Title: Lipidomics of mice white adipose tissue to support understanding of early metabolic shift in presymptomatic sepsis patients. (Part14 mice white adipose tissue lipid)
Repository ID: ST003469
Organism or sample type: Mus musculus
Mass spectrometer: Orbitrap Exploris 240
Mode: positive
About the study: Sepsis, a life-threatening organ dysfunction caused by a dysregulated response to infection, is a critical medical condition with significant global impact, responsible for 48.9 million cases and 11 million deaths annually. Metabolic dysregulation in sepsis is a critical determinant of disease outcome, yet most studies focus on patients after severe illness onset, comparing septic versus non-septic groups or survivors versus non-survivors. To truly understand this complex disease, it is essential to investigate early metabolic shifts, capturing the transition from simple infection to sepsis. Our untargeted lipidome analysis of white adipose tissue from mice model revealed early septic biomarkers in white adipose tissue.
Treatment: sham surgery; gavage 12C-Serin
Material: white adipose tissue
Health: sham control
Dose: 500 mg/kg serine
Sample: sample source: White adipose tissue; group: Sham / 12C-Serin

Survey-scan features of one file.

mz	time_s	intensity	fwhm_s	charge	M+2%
549.416	843	1.2e5	7	-	-
1074.287	843	1.3e6	5	-	-
1130.349	843	1.1e6	5	1	90
1140.733	843	1.0e6	3	1	30
1205.240	843	6.8e5	4	1	57
1204.239	843	5.4e5	5	-	-
1218.254	843	4.5e5	5	1	107
1067.644	843	4.4e5	4	1	37
631.527	843	4.0e5	4	1	-
626.572	843	3.9e5	4	1	-
1135.347	843	1.8e5	4	-	-
647.501	843	1.7e5	3	-	-
1207.306	843	1.5e5	3	-	-
1217.237	843	1.4e5	3	-	-
850.251	843	1.2e5	7	-	-
1077.286	844	7.9e5	5	1	24
1102.317	844	3.2e5	11	1	80
1117.333	844	2.6e5	5	1	48
1097.216	844	1.4e5	4	-	-
1198.140	844	1.4e5	5	-	-
720.874	844	1.4e5	6	-	-
1095.215	844	1.2e5	4	1	-
593.598	845	1.2e6	5	1	-
730.597	845	5.7e5	3	1	18
735.553	845	2.6e5	4	-	-
666.687	845	1.2e6	5	1	11
657.543	845	3.4e5	5	1	-
615.580	845	3.3e5	5	1	-
786.660	845	2.2e5	5	1	-
967.225	845	1.9e5	3	1	-
721.507	845	1.9e5	13	-	-
652.672	845	1.8e5	5	1	-
751.526	845	1.6e5	3	-	-
1398.990	845	1.4e5	10	-	-
927.188	845	1.3e5	4	-	-
652.588	846	4.3e5	5	1	-
1385.289	848	4.3e5	38	1	-
1144.273	848	4.0e5	3	1	97
1158.285	848	3.2e5	4	1	110
1191.316	848	2.8e5	5	-	-
1327.228	849	9.5e5	11	1	-
1207.300	849	5.3e5	3	1	78
1206.303	849	4.2e5	3	-	-
1135.255	849	3.7e5	5	-	-
1134.254	849	3.2e5	5	-	-
1264.353	849	2.3e5	3	-	-
1137.253	849	2.2e5	5	-	-
804.671	849	1.7e5	7	-	-
858.718	849	1.5e5	5	-	-
809.628	849	1.5e5	7	-	-
839.625	849	1.3e5	9	-	-
1192.315	849	3.5e5	5	1	-
759.565	849	1.8e5	8	-	-
748.545	849	1.4e5	11	-	-
778.584	849	1.4e5	10	-	-
740.639	850	3.4e5	11	-	-
550.628	850	1.3e5	11	-	-
222.113	850	1.2e5	11	-	-
709.514	851	8.9e5	24	-	-
721.609	851	4.4e5	3	-	-
694.597	851	3.7e5	3	-	-
1204.237	851	3.3e5	3	1	-
830.686	851	2.5e5	5	-	-
1347.988	851	2.2e5	3	1	-
565.354	851	1.6e5	5	-	-
634.540	851	1.5e5	9	-	-
602.448	851	1.5e5	5	-	-
927.742	851	1.3e5	5	-	-
380.337	851	1.2e5	7	-	-
761.467	851	1.2e5	11	-	-
1348.085	851	1.4e6	3	1	40
739.553	851	4.6e5	11	-	-
1225.305	851	3.3e5	7	1	80
1322.322	851	3.1e5	4	1	106
724.534	851	2.9e5	15	-	-
889.305	851	2.7e5	3	-	-
888.303	851	2.6e5	3	-	-
1271.256	851	2.4e5	3	-	-
803.698	851	2.4e5	5	-	-
625.237	851	1.9e5	13	-	-
860.732	851	1.8e5	7	-	-
662.497	851	1.5e5	7	-	-
1374.102	852	5.8e5	4	1	-
1281.363	852	3.5e5	7	1	83
890.305	852	2.8e5	3	-	-
226.952	852	1.7e5	17	-	-
816.299	853	7.3e5	3	1	-
766.655	853	5.2e5	7	-	-
470.369	853	2.0e5	26	-	-
1150.314	853	1.9e5	8	-	-
239.103	853	1.7e5	40	-	-
626.235	853	1.7e5	13	-	-
1067.642	853	8.8e5	3	1	42
203.086	853	8.4e5	6	-	-
771.611	853	3.1e5	7	1	-
554.176	853	3.0e5	18	-	-
445.120	853	2.9e5	18	-	-
355.070	853	2.4e5	14	-	-
572.437	853	2.3e5	22	-	-
776.233	853	2.2e5	14	-	-
716.437	853	2.0e5	32	-	-
656.593	854	8.5e5	3	1	-
1296.162	854	7.4e5	3	-	-
1315.293	854	5.2e5	3	1	-
1084.672	854	5.0e5	3	1	-
299.062	854	3.8e5	5	-	-
1321.379	854	3.6e5	5	-	-
720.613	854	3.1e5	4	-	-
759.565	854	2.5e5	5	-	-
426.342	854	2.5e5	14	-	-
892.541	854	2.4e5	14	-	-
611.628	854	2.3e5	18	-	-
616.463	854	2.2e5	24	-	-
227.452	854	2.1e5	7	-	-
701.193	854	1.9e5	4	-	-
372.102	854	1.8e5	30	-	-
227.448	854	1.8e5	4	-	-
660.489	854	1.8e5	16	-	-
521.328	854	1.4e5	15	-	-
753.543	854	1.3e6	4	1	-
837.682	854	9.6e5	5	1	-
1335.390	854	8.9e5	5	-	-
707.702	854	5.6e5	4	-	-
288.922	854	5.6e5	29	-	-
760.463	854	2.9e5	14	-	-
681.845	854	2.7e5	5	-	-
1280.362	854	2.6e5	10	-	-
239.149	854	2.2e5	18	-	-
487.393	854	1.7e5	5	-	-
760.645	855	1.2e6	3	1	-
774.660	855	1.1e6	5	1	-
738.574	855	7.2e5	3	-	-
792.671	855	6.0e5	6	-	-
703.215	855	2.2e5	57	-	-
628.550	855	1.6e5	9	-	-
1308.092	856	4.7e5	3	1	-
797.627	856	2.7e5	6	-	-
808.705	856	2.1e5	5	-	-
555.177	856	1.2e5	7	-	-
926.744	856	2.8e5	11	-	-
625.237	856	2.1e5	10	-	-
905.667	856	2.1e5	5	-	-
777.233	856	2.0e5	9	-	-
922.770	856	1.8e5	7	-	-
1444.257	856	1.6e5	6	-	-
338.342	856	1.3e5	10	-	-
597.545	857	1.2e6	3	1	-
341.305	857	8.3e5	3	1	-
1232.040	857	7.3e5	3	1	47
710.517	857	3.7e5	12	1	-
677.485	857	3.6e5	4	-	-
884.734	857	3.5e5	5	1	-
889.689	857	3.4e5	4	1	-
848.733	857	3.0e5	3	-	-
817.471	857	2.4e5	3	-	-
834.717	857	2.3e5	5	-	-
710.393	857	2.1e5	12	-	-
710.629	857	2.0e5	7	-	-
940.795	857	1.9e5	4	-	-
779.591	857	1.5e5	7	-	-
670.598	857	1.4e5	4	-	-
920.753	857	1.4e5	3	-	-
1006.720	857	1.4e5	7	-	-
764.449	857	1.2e5	3	-	-
964.786	857	1.2e5	10	-	-
642.602	858	1.4e6	4	1	-
687.515	858	1.0e6	3	1	-
1268.259	858	9.5e5	7	1	-
313.274	858	8.5e5	3	-	-
670.634	858	8.0e5	3	1	-
1266.260	858	7.8e5	7	-	-
681.497	858	6.3e5	3	-	-
1384.289	858	5.8e5	16	-	-
668.582	858	5.4e5	9	-	-
1211.110	858	5.4e5	3	-	-
1322.315	858	4.6e5	4	1	-
749.485	858	4.0e5	4	-	-
912.765	858	3.4e5	4	1	-
750.408	858	2.8e5	4	-	-
755.501	858	2.1e5	4	-	-
828.693	858	1.9e5	4	-	-
642.566	858	1.8e5	9	1	-
1327.319	858	1.8e5	5	-	-
910.750	858	1.5e5	7	1	-
1332.225	858	1.4e5	9	-	-
459.361	858	1.4e5	6	-	-
628.499	858	1.4e5	6	-	-
1006.866	858	1.3e5	8	-	-
1476.241	858	1.2e5	17	1	-
950.801	858	3.3e5	7	1	-
1113.339	858	2.8e5	4	-	-
1112.341	858	2.3e5	4	-	-
752.407	858	1.8e5	3	-	-
753.062	858	1.4e5	18	-	-
1122.239	858	1.3e5	7	-	-
1156.384	859	1.0e6	3	1	68
1155.381	859	7.5e5	3	-	-
1242.081	859	6.9e5	3	1	32
1175.305	859	3.1e5	7	-	-
1268.101	859	2.7e5	3	-	-
